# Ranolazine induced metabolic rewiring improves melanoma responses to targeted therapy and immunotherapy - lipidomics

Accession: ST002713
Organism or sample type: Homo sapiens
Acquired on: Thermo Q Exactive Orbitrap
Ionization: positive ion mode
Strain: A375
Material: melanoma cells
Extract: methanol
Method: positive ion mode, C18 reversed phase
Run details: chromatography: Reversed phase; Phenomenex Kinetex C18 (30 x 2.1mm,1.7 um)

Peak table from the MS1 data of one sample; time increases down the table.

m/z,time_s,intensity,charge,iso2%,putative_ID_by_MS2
804.6590,175,2.4e6,1,-,
764.5588,175,2.4e6,1,-,
818.6034,175,2.1e6,-,-,
184.0733,175,2.0e6,-,-,C5H15NO4P+
676.5277,175,1.6e6,1,13,
1480.1658,175,1.1e6,1,49,
858.6671,175,5.1e5,1,-,
850.6382,175,3.6e5,-,-,
762.5979,177,1.0e8,1,11,
702.5428,177,1.1e7,1,-,
772.6207,177,1.0e7,1,-,
770.6048,177,5.4e6,1,-,
796.6197,177,5.3e6,1,-,
838.6302,177,4.3e6,1,-,
820.6182,177,3.9e6,1,-,
820.6522,177,3.3e6,1,-,
759.6364,177,1.5e6,-,-,
1462.1168,177,3.9e5,-,-,
879.7098,177,3.6e5,-,-,
788.6146,178,1.1e8,1,12,PC 36:1; C44H86NO8P [M+H]+
752.5585,178,1.8e7,1,15,
776.5581,178,9.1e6,1,-,
728.5586,178,4.5e6,1,-,
822.6339,178,4.0e6,1,-,
785.6521,178,3.7e6,1,-,
734.6040,178,3.1e6,1,10,
758.6046,178,1.9e6,1,-,
874.6530,178,1.1e6,1,24,
826.6299,178,6.2e5,1,-,
905.7311,178,6.0e5,1,-,
740.5557,178,5.1e5,1,-,
830.6761,178,3.7e5,-,-,
814.6310,179,1.6e7,1,-,PC 38:2; C46H88NO8P [M+H]+
778.5737,179,1.4e7,1,-,
747.5728,179,1.3e7,-,-,
811.6675,179,9.5e6,1,-,SM 42:3;O2; C47H91N2O6P [M+H]+
846.6683,179,4.9e6,1,11,
796.5833,179,3.5e6,1,-,
537.5355,179,1.9e6,1,-,
864.6476,179,1.6e6,1,-,
1134.7874,179,1.6e6,1,-,
761.6195,179,1.5e6,-,-,
872.6838,179,8.9e5,1,-,
595.5880,179,7.3e5,-,-,
1108.7732,179,4.3e5,1,-,
852.6543,179,4.3e5,-,-,
610.1839,179,4.2e5,-,-,
810.6353,179,3.8e5,-,-,
776.6129,180,4.4e6,1,5,
799.6686,180,3.5e6,1,-,SM 41:2;O2; C46H91N2O6P [M+H]+
840.6460,180,1.9e6,1,-,
605.5495,180,1.0e6,1,-,
748.6200,182,1.9e7,1,10,
802.6311,182,4.3e6,1,-,
828.6469,182,1.4e6,1,-,
806.6708,182,7.7e5,-,-,
660.5790,182,3.9e5,-,-,
890.6651,182,3.6e5,1,-,PC 44:6; C52H92NO8P [M+H]+
663.4537,183,1.1e7,1,11,
721.5069,183,1.1e7,1,16,
787.6673,183,8.6e6,1,14,
774.6360,183,7.8e6,1,-,PC O-36:1; C44H88NO7P [M+H]+
780.5925,183,7.2e6,1,-,
680.4803,183,2.7e6,1,9,
704.5568,183,2.3e6,1,-,
824.6511,183,2.0e6,1,-,
866.6630,183,1.2e6,1,-,
584.5251,183,1.1e6,1,-,DG 32:1; C35H66O5 [M+NH4]+
972.7335,183,6.7e5,1,-,
804.5896,183,6.0e5,1,-,
848.6501,183,5.7e5,1,-,
832.6900,183,5.6e5,-,-,
813.6836,184,3.9e7,1,-,SM 42:2;O2; C47H93N2O6P [M+H]+
816.6459,184,6.0e6,1,-,PC 38:1; C46H90NO8P [M+H]+
730.5742,184,5.8e6,1,-,
791.6291,184,2.7e6,-,-,
610.5409,184,1.3e6,1,-,
806.6049,184,1.1e6,1,-,
756.5887,184,1.0e6,1,-,
660.5554,184,7.3e5,1,-,
835.6677,184,5.7e5,1,-,
874.6995,184,4.8e5,-,-,
801.6563,184,3.9e5,-,-,
842.6633,185,2.9e6,1,-,PC 40:2; C48H92NO8P [M+H]+
565.5670,185,2.6e6,1,-,
1136.8022,185,1.7e6,1,-,
623.6200,185,1.5e6,1,-,
636.5564,185,9.5e5,1,-,
850.6680,185,7.7e5,1,-,PC O-42:5; C50H92NO7P [M+H]+
839.6999,185,5.3e5,-,-,
892.6788,185,4.8e5,1,-,
598.5410,185,4.2e5,1,-,DG 33:1; C36H68O5 [M+NH4]+
586.5410,186,4.5e6,1,10,DG 32:0; C35H68O5 [M+NH4]+
801.6847,186,4.1e6,1,19,
810.6815,186,1.5e6,-,-,
782.6021,186,1.5e6,1,-,
827.7013,186,1.4e6,-,-,
688.6090,186,1.3e6,1,-,
868.6789,186,1.1e6,1,-,PC 42:3; C50H94NO8P [M+H]+
653.5711,186,6.5e5,1,-,
826.6668,186,5.9e5,1,-,
784.6647,186,4.6e5,-,-,
569.5140,186,3.4e5,-,-,
612.5565,188,5.8e6,1,-,DG 34:1; C37H70O5 [M+NH4]+
551.5037,188,4.9e6,1,-,
776.6518,188,2.6e6,1,-,
339.2896,188,1.4e6,1,-,C21H39O3+
974.7498,188,9.4e5,-,-,
800.6522,188,7.9e5,-,-,
808.6208,188,7.2e5,1,-,
894.6948,188,4.1e5,1,-,PC 44:4; C52H96NO8P [M+H]+
856.6795,188,3.7e5,-,-,C49H95NO8P+
595.5297,188,3.5e5,-,-,
686.5723,188,3.3e5,1,-,
815.6989,189,2.0e7,1,14,
662.5722,189,6.6e6,1,-,
638.5723,189,3.4e6,1,-,
802.6688,189,1.5e6,1,-,
646.6139,189,1.2e6,1,-,
841.7158,189,9.9e5,1,-,
645.5448,189,6.9e5,1,-,C39H74NaO5+
688.5870,189,6.3e5,1,-,
852.6838,189,5.3e5,1,-,
628.6035,189,5.2e5,-,-,
784.6207,189,4.4e5,-,-,
627.5354,189,4.4e5,-,-,
837.6817,189,3.7e5,-,-,
870.6949,190,2.4e6,1,-,C50H96NO8P [M+H]+
844.6795,190,2.2e6,1,-,PC 40:1; C48H94NO8P [M+H]+
626.5723,190,6.2e5,-,-,
878.6998,190,4.8e5,-,-,PC O-44:5; C52H96NO7P [M+H]+
629.5510,190,3.7e5,-,-,
665.5912,192,7.9e5,1,-,
896.7106,192,6.3e5,1,-,
829.7191,192,6.0e5,-,-,
1443.0069,192,5.6e5,1,-,
716.6412,192,4.0e5,1,-,
579.5353,193,1.7e7,1,9,C37H71O4+
614.5724,193,1.4e7,1,9,DG 34:0; C37H72O5 [M+NH4]+
313.2738,193,3.9e6,1,-,C19H37O3+
640.5883,193,2.1e6,1,-,DG 36:1; C39H74O5 [M+NH4]+
622.6139,193,6.4e5,-,-,
599.5043,193,5.7e5,1,-,
690.6034,193,5.3e5,1,-,
1469.0227,193,5.2e5,-,-,
563.5404,193,5.0e5,-,-,
573.4886,193,4.6e5,1,-,
655.5995,193,4.5e5,-,-,C39H79N2O5+
620.5313,193,4.2e5,-,-,
604.6034,193,4.0e5,-,-,
858.6929,193,3.8e5,1,-,
884.7105,193,3.4e5,-,-,
555.5354,193,3.2e5,-,-,
648.6295,194,3.7e6,1,-,
601.5199,194,3.0e6,1,-,
630.6190,194,2.0e6,1,-,
1471.0371,194,1.4e6,1,75,
804.6837,194,1.4e6,1,-,
830.7010,194,1.3e6,1,-,PC O-40:1; C48H96NO7P [M+H]+
1445.0222,194,1.1e6,1,89,
1454.0093,194,5.1e5,1,89,
1419.0065,194,4.6e5,1,-,
1427.9934,194,4.0e5,1,88,
872.7102,195,1.7e6,1,-,PC 42:1; C50H98NO8P [M+H]+
575.5043,195,1.6e6,1,-,
549.4887,195,8.8e5,1,-,
1421.0225,195,8.0e5,1,-,
830.6631,195,6.8e5,1,-,
636.6298,195,4.4e5,1,-,
1403.9953,195,3.4e5,1,-,
341.3054,197,4.9e6,1,3,C21H41O3+
898.7259,197,8.7e5,1,-,PC 44:2; C52H100NO8P [M+H]+
589.5199,197,5.4e5,1,-,
647.5591,197,5.0e5,-,-,
563.5047,197,3.4e5,1,-,
642.6037,198,1.1e7,1,10,DG 36:0; C39H76O5 [M+NH4]+
607.5666,198,1.0e7,1,-,
577.5199,198,9.5e6,1,-,
603.5355,198,5.1e6,1,-,
650.6452,198,3.7e6,1,11,Cer 42:1;O2; C42H83NO3 [M+H]+
1423.0382,198,2.9e6,1,42,
1449.0537,198,2.8e6,1,46,
632.6347,198,2.3e6,1,17,Cer 42:1;O2; C42H83NO3 [M+H-H2O]+
1406.0116,198,1.3e6,1,36,
1432.0267,198,1.2e6,1,50,
708.6980,198,5.7e5,-,-,
565.5555,198,3.3e5,-,-,
591.5360,199,4.1e5,1,-,
832.7140,199,3.1e5,1,-,
605.5507,201,1.6e6,1,-,
874.7225,201,5.2e5,-,-,
900.7410,201,5.1e5,1,-,
269.2268,201,4.5e5,1,-,
367.3366,204,9.2e5,1,-,
882.7323,204,7.0e5,1,25,
880.7185,210,1.1e6,1,-,
688.6030,212,8.0e6,1,-,C45H79NNaO2+
896.7700,212,5.9e5,1,-,
820.7389,212,4.0e5,1,-,
714.6184,214,2.4e7,1,-,CE 22:6; C49H76O2 [M+NH4]+
